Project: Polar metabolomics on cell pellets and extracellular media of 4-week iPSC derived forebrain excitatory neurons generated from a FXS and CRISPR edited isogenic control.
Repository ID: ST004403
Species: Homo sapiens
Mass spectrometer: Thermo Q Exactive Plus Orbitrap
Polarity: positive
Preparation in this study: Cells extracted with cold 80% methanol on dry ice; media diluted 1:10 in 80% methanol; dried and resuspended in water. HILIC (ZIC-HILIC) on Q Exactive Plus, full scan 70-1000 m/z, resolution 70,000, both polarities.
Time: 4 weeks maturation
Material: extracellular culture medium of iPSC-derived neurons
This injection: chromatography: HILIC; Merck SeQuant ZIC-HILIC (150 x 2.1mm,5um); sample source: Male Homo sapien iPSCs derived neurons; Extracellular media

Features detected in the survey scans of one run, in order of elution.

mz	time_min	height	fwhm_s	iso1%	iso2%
296.052	1.60	4.9e4	58	-	-
135.081	1.60	4.7e4	39	-	-
124.112	1.60	4.1e4	19	-	-
154.061	1.63	4.8e4	52	-	-
400.887	1.63	3.8e4	58	-	-
192.077	1.63	3.8e4	40	-	-
166.098	1.65	1.9e5	50	-	-
146.118	1.65	1.3e5	46	-	-
125.091	1.65	5.5e4	45	-	-
244.933	1.65	4.5e4	23	-	-
96.064	1.65	4.1e4	12	-	-
168.066	1.65	3.7e4	16	-	-
89.060	1.65	3.7e4	19	-	-
708.511	1.65	3.4e4	13	-	-
198.185	1.65	2.8e4	17	-	-
132.121	1.67	1.1e5	49	-	-
202.108	1.67	9.4e4	52	-	-
122.060	1.67	4.2e4	19	-	-
136.112	1.67	4.1e4	23	-	-
115.076	1.67	4.0e4	14	-	-
123.117	1.67	3.7e4	10	-	-
253.191	1.67	3.5e4	13	-	-
222.149	1.67	3.4e4	13	-	-
211.144	1.67	3.3e4	7	-	-
164.093	1.70	1.4e5	48	-	-
117.066	1.70	9.0e4	50	-	-
214.217	1.70	4.1e4	17	-	-
174.149	1.70	4.0e4	17	-	-
138.066	1.72	3.0e5	53	-	-
99.092	1.72	2.5e5	52	-	-
167.093	1.72	1.8e5	53	-	-
84.056	1.72	1.4e5	50	-	-
234.918	1.72	8.6e4	77	-	-
216.124	1.72	7.5e4	33	-	-
127.062	1.72	6.9e4	52	-	-
187.144	1.72	4.8e4	56	-	-
196.108	1.72	4.8e4	42	-	-
141.085	1.72	4.7e4	36	-	-
194.104	1.72	4.6e4	27	-	-
140.959	1.72	4.5e4	7	-	-
